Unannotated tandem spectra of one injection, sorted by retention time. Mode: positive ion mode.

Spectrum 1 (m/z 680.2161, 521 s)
141.109 1
243.097 2
283.260 1
337.103 47
338.104 10
339.105 2
339.336 1
365.077 1
365.133 100
366.137 16
367.141 3
677.466 3
678.458 2
678.529 1

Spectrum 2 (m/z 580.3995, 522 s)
115.106 20
173.152 50
174.155 26
232.196 19
233.175 25
289.233 24
301.220 23
405.315 28
568.930 75
569.434 25
569.933 57
570.425 30
570.960 20
571.407 45
571.908 44
577.450 100
577.945 79
578.447 93

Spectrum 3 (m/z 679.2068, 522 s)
101.091 2
163.076 1
184.895 1
259.184 1
277.101 1
283.262 4
337.102 55
338.105 10
339.111 2
365.058 1
365.133 100
365.848 2
365.880 1
366.137 29
367.146 5
368.130 1
676.605 2
677.470 2

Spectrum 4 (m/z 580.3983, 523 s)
115.110 22
173.153 34
185.138 9
231.193 19
269.712 10
327.756 16
330.242 16
337.098 12
427.314 15
568.931 49
569.430 23
569.938 40
571.415 16
571.911 14
572.416 13
577.440 57
577.947 100
578.446 41

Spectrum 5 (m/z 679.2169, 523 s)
277.213 1
283.260 2
298.735 2
330.233 2
337.102 49
338.105 10
339.114 2
340.116 1
365.133 100
365.295 2
366.136 21
367.138 3
535.826 1
616.035 1
663.452 3
676.607 3
677.450 2
677.610 2

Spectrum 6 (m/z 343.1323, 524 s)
105.032 35
106.040 3
107.967 5
132.967 3
133.088 3
147.076 3
151.000 4
163.074 100
164.012 4
164.076 15
165.089 3
184.884 3
226.074 3
291.226 4
308.186 3
327.200 3
341.269 7
341.357 4

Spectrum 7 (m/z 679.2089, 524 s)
105.031 1
134.116 1
147.109 1
173.152 1
185.133 1
219.218 1
283.260 4
313.824 1
337.103 50
338.104 13
339.112 2
340.095 1
365.134 100
366.137 27
367.143 4
384.143 1
413.374 1
676.606 2

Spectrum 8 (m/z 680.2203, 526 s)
224.748 2
261.125 2
277.833 2
283.260 4
305.206 2
337.103 62
338.108 12
339.111 2
365.135 100
366.138 28
367.139 5
368.153 2
384.232 2
671.028 2
676.608 2
677.611 2
678.459 2
678.594 2

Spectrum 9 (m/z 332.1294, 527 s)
105.031 26
106.034 6
149.058 100
150.061 12
151.096 5
184.887 6
257.185 5
296.882 5
319.133 5

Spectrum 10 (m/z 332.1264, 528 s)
105.031 25
106.036 5
149.058 100
150.063 14
184.887 3
209.111 3
209.879 3
211.134 3
214.868 3
234.169 3
259.236 3
308.909 3
315.196 3

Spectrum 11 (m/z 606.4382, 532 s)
95.081 22
117.090 26
173.153 42
187.037 25
232.195 22
241.196 23
291.137 28
330.239 23
353.074 22
365.135 100
423.355 29
425.282 28
569.227 25
597.962 35
598.457 24
598.955 46
604.418 23
604.466 40

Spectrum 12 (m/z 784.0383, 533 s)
173.152 41
185.138 11
271.028 11
328.254 13
337.102 22
365.134 13
366.136 22
407.320 11
445.085 14
471.335 16
472.351 14
765.210 12
772.605 14
780.592 77
781.095 100
781.598 59
782.095 29
782.447 13

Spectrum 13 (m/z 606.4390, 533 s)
115.110 39
117.088 41
173.152 69
233.167 18
249.213 17
269.713 26
330.249 16
337.106 27
356.783 22
365.132 35
366.138 18
522.220 18
597.954 82
598.457 100
598.966 25
600.432 34
600.928 27
603.430 19

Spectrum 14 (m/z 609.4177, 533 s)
105.031 8
115.111 11
117.089 19
118.093 12
173.149 25
295.237 8
331.243 8
337.104 11
365.132 10
423.363 20
424.366 31
597.953 20
598.453 22
600.430 17
606.465 60
606.970 100
607.469 30
607.832 12

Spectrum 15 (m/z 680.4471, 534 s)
307.114 3
327.077 7
328.085 2
337.103 37
338.107 13
339.106 4
363.169 2
365.134 100
366.137 21
367.139 7
383.139 6
384.141 2
439.200 6
440.206 5
495.261 4
608.394 2
663.450 15
664.451 8

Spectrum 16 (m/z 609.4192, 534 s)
115.107 11
117.091 15
173.151 21
174.155 9
175.134 7
243.173 7
269.717 8
289.235 7
291.216 8
597.954 25
598.456 21
599.461 7
600.438 14
600.939 11
601.430 8
606.468 100
606.969 56
607.469 45

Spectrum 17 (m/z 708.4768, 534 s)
115.114 1
125.097 1
138.884 2
327.074 3
337.101 4
359.948 2
365.133 100
366.137 25
367.141 8
383.138 10
384.137 3
439.200 4
440.208 2
441.208 2
495.264 9
607.393 2
663.452 12
664.456 5

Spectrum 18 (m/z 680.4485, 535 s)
251.048 4
327.076 7
337.102 50
338.108 9
365.134 100
366.137 24
367.140 6
368.135 2
383.140 9
385.137 3
439.200 17
440.202 5
495.266 9
496.267 2
607.385 3
663.452 26
664.457 11
665.465 3

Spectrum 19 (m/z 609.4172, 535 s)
115.110 12
117.089 12
173.153 24
214.154 11
231.191 18
269.711 8
295.223 10
298.736 10
299.722 8
337.106 9
597.950 31
598.451 43
598.954 24
600.428 12
600.939 12
606.466 100
606.967 95
607.466 49

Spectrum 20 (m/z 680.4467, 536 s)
251.043 4
283.256 4
307.106 3
327.076 10
328.079 4
337.103 61
338.106 12
365.133 100
366.137 31
367.140 4
383.137 17
384.139 7
439.200 12
440.207 5
495.264 8
607.385 5
663.451 20
664.456 15

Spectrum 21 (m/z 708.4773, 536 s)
243.096 2
327.074 9
328.077 2
365.133 100
366.137 21
367.143 3
383.134 6
384.141 4
439.200 14
440.199 4
495.265 7
496.267 4
607.385 2
663.450 15
664.451 6
665.458 3
666.472 2
705.542 2

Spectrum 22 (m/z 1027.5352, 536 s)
99.039 4
177.048 4
192.931 4
243.095 7
309.979 4
365.133 100
366.136 32
367.137 6
439.193 5
496.261 6
663.451 7
664.455 4
665.444 5
665.478 5
685.435 13
686.433 11
773.493 4
942.804 4

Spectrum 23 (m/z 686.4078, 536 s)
206.137 48
225.169 52
231.196 60
235.164 52
259.947 55
260.932 50
263.227 48
267.261 48
285.853 48
290.721 55
331.008 48
365.126 100
368.162 55
385.148 74
386.148 48
390.347 48
542.386 55
665.446 74

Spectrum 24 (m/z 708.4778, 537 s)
185.133 1
251.045 2
307.110 2
327.075 6
328.078 2
365.134 100
366.136 25
367.139 5
383.139 8
384.144 2
439.200 13
440.204 4
495.262 5
496.265 3
607.393 2
663.450 14
664.455 8
665.458 3

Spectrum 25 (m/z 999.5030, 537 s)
219.053 4
287.196 4
337.103 100
338.106 27
338.161 4
339.113 9
369.780 4
429.013 3
491.379 4
495.254 4
653.403 3
685.436 18
686.437 7
687.443 4
708.378 3
746.636 3
864.687 4
916.617 3

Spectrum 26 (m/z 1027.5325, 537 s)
163.071 3
173.152 4
281.130 4
313.197 4
327.160 4
365.133 100
366.137 32
367.131 5
369.264 3
439.197 6
495.335 4
496.270 4
607.386 3
663.429 4
664.454 5
665.469 5
685.434 18
686.443 10

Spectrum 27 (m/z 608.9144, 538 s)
115.110 10
231.191 10
234.174 8
249.200 8
267.151 8
269.711 11
295.227 10
298.741 10
301.211 10
597.945 36
598.456 30
598.954 25
600.428 22
600.934 14
601.436 17
605.953 10
606.465 88
606.966 100

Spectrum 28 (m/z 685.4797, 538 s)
233.156 32
269.247 32
339.118 37
351.082 32
365.135 45
366.139 41
368.136 32
374.924 32
430.897 32
496.259 92
552.325 96
553.333 59
609.394 89
664.457 100
678.180 37
682.525 34
682.560 35
683.175 38

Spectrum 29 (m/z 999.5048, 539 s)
115.109 4
137.132 3
226.944 4
243.173 4
319.005 4
336.019 4
336.062 4
337.103 100
337.195 4
338.107 20
339.107 7
496.287 4
520.901 4
589.184 4
685.435 17
686.436 16
686.922 4
688.439 5

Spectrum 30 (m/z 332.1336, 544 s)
105.033 41
106.033 11
122.034 5
129.985 5
149.058 100
149.196 3
150.060 14
267.154 4
285.840 4

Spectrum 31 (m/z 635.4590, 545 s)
115.111 75
117.089 76
142.110 35
173.153 55
231.189 48
269.719 46
272.211 37
283.262 100
289.238 46
298.735 35
337.101 86
456.320 37
626.984 90
627.471 82
627.974 68
629.444 37
633.420 42
633.483 46

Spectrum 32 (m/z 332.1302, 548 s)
105.032 33
109.102 4
127.149 4
129.055 3
149.058 100
150.061 13
184.879 4
194.989 3
210.113 4
252.895 3
256.210 4
267.154 3
330.278 5

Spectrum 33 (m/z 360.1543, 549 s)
85.100 1
105.032 27
106.036 3
107.965 2
149.013 1
151.937 1
163.074 100
164.077 11
165.080 3
221.116 1
231.096 1
277.104 1
289.282 1
323.187 1
343.152 1
344.158 2
358.261 1

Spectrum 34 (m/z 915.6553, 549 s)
115.109 45
117.089 20
232.201 21
233.174 30
255.234 33
270.214 21
281.123 22
319.119 25
323.295 32
328.254 20
331.218 20
365.131 40
373.229 30
743.977 21
907.664 22
912.715 100
913.221 83
913.712 95

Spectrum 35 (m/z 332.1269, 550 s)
105.032 28
105.952 5
106.035 8
129.983 5
149.016 5
149.058 100
150.061 13
330.291 4

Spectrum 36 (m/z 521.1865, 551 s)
101.061 86
105.032 66
113.052 79
123.950 69
129.093 100
177.090 79
192.073 72
285.839 76
293.149 66
300.855 86
365.136 93
370.786 66
371.816 90
376.207 69
383.246 76
477.309 79
489.357 72
519.429 52

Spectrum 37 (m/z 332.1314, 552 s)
93.094 2
105.032 14
106.036 4
120.899 3
129.988 2
133.084 2
149.059 100
150.061 13
151.064 2
151.091 2
211.120 2
242.932 2
295.188 2
315.129 2

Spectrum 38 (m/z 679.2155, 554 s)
269.717 1
270.701 1
283.261 4
284.272 1
327.082 1
337.103 48
338.106 7
338.180 1
339.108 2
365.133 100
366.136 19
367.141 4
368.130 1
369.149 1
676.606 1
677.448 2

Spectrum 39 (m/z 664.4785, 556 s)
173.151 36
185.136 24
209.186 24
231.196 25
235.173 27
280.184 23
337.099 25
338.103 24
353.074 23
362.923 32
365.130 100
376.304 25
572.410 26
643.470 24
655.999 29
656.492 31
657.495 34
662.517 41

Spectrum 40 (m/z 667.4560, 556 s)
137.060 10
166.099 13
173.151 25
175.957 12
269.716 12
271.205 11
289.238 17
337.105 15
353.073 14
365.138 16
636.298 11
655.987 11
658.971 21
663.540 14
664.507 100
664.847 19
665.008 89
665.509 25

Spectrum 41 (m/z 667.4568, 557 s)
117.088 11
118.093 10
173.151 12
231.202 13
233.170 14
269.716 13
291.216 15
351.108 11
365.130 22
369.264 11
480.379 10
563.408 10
655.987 13
656.497 16
656.993 12
664.509 75
665.011 100
665.511 59

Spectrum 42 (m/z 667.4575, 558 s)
115.110 8
117.090 7
173.151 20
174.156 6
231.191 5
298.739 6
365.138 8
366.138 5
445.313 5
487.325 6
655.996 14
656.494 14
656.998 14
663.815 5
663.904 6
664.510 79
665.012 100
665.511 37

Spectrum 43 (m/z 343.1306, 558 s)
91.055 7
105.032 34
107.037 9
129.985 7
136.043 8
149.089 7
163.073 100
164.077 12
190.899 7
195.133 7
197.082 7
301.149 8
327.225 7
328.081 9
340.091 7
341.262 5

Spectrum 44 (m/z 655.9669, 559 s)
117.089 9
173.153 19
231.195 32
237.110 10
243.177 11
279.170 9
289.234 9
309.275 16
328.256 11
337.103 58
337.268 11
338.108 100
339.108 35
341.295 16
365.141 14
401.233 16
412.074 10
653.528 33

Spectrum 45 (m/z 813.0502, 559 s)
115.109 13
117.086 18
135.101 12
173.151 24
223.091 11
233.171 11
265.963 12
284.259 18
328.921 11
365.135 14
385.235 15
443.841 12
487.320 12
604.509 11
809.615 63
810.117 77
810.616 100
811.118 32

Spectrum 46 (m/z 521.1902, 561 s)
105.031 58
121.063 69
125.133 61
176.969 56
178.089 56
243.934 64
243.956 75
245.078 53
256.108 56
261.916 53
268.928 56
322.174 58
351.247 61
365.134 75
369.889 56
370.822 69
393.244 56
519.450 100

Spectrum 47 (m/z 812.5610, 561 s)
115.109 15
117.091 7
173.150 13
175.133 8
231.191 12
233.171 12
269.718 10
283.264 13
284.266 8
337.153 6
387.264 7
796.555 8
808.693 9
809.330 6
809.614 98
810.118 100
810.615 45
810.764 6

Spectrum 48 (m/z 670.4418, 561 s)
115.110 6
214.152 5
231.198 6
311.220 5
365.136 7
366.132 6
389.237 5
485.342 6
601.419 5
658.966 7
659.004 5
659.979 6
666.485 4
666.553 6
666.986 100
667.487 83
667.990 85
668.487 27

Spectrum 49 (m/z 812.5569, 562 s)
115.108 21
117.089 13
170.995 7
173.153 7
233.174 15
283.260 15
284.261 8
365.129 8
643.434 7
658.725 7
761.805 7
795.540 7
801.603 7
808.687 15
809.616 90
809.751 7
810.114 100
810.612 50

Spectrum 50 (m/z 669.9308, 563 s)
115.111 25
173.152 11
174.153 6
214.149 8
231.193 8
272.198 7
353.070 7
365.139 10
446.311 6
658.474 10
658.977 7
666.010 7
666.468 7
666.987 81
667.485 100
667.620 7
667.987 43
668.389 7

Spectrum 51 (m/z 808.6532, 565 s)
115.109 48
117.088 64
173.152 100
231.194 35
233.171 61
243.174 54
269.715 75
270.216 43
283.260 78
289.233 52
291.216 35
298.738 68
299.237 45
327.754 39
328.262 42
367.132 38
801.109 64
801.594 61

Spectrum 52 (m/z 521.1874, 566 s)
105.034 66
106.036 66
129.981 93
177.091 76
178.092 86
179.091 83
184.979 79
189.044 83
312.164 69
323.299 90
337.107 59
376.863 69
379.268 69
387.908 72
484.383 76
496.850 79
519.341 76
519.391 100

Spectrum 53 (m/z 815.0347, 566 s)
115.112 13
129.062 10
173.153 13
214.149 9
235.106 9
243.183 11
272.195 9
289.231 9
343.307 9
365.128 10
429.262 12
533.331 9
811.118 16
811.618 10
812.088 100
812.418 11
812.592 97
813.094 74

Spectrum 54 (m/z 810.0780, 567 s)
115.109 31
117.089 32
123.080 17
173.153 68
231.193 29
233.170 41
259.921 18
281.263 19
283.261 100
284.269 27
337.102 43
347.272 19
365.134 30
371.241 33
429.282 25
488.347 19
801.104 25
803.934 18

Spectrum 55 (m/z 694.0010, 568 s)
115.112 42
117.089 47
231.194 41
284.250 42
297.272 41
301.715 39
365.132 100
372.833 46
379.912 39
381.110 76
473.986 42
685.011 64
688.972 39
690.214 42
690.526 53
691.369 44
691.440 56
691.501 47

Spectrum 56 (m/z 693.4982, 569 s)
115.112 59
118.094 44
185.117 34
243.170 36
283.263 37
337.101 67
353.081 70
355.039 37
365.128 73
379.901 39
381.108 100
388.778 36
603.407 34
621.409 44
685.016 83
685.516 79
686.026 34
686.099 43

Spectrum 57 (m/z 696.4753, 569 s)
115.109 23
117.092 18
149.137 9
185.128 10
233.173 9
272.700 12
309.280 10
323.295 12
353.076 17
365.134 9
381.117 15
657.682 9
688.580 10
692.886 10
693.449 10
693.528 100
694.036 79
694.533 74

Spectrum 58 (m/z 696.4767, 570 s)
115.110 11
173.149 13
233.175 7
309.281 5
326.262 5
337.103 15
349.246 5
353.070 6
365.125 7
381.115 8
382.107 6
685.026 11
685.514 7
686.033 9
688.488 7
693.529 97
694.031 100
694.532 50

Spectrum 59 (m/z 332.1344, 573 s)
105.031 29
106.038 3
135.112 4
148.868 4
148.970 5
149.059 100
150.061 18
151.064 3
182.965 5
184.882 4
200.860 7
267.154 6
295.185 4
297.191 4

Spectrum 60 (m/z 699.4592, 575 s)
115.108 5
117.089 4
163.076 8
243.170 5
255.155 5
256.150 4
309.279 20
310.285 6
365.126 8
429.282 4
543.382 4
622.414 4
687.489 7
695.527 9
696.007 95
696.508 100
697.009 53
697.518 25

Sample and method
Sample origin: Homo sapiens
Instrument: maXis
Study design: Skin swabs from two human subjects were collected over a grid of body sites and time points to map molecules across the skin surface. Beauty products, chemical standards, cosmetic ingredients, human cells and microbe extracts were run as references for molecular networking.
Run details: material: skin swab
Project: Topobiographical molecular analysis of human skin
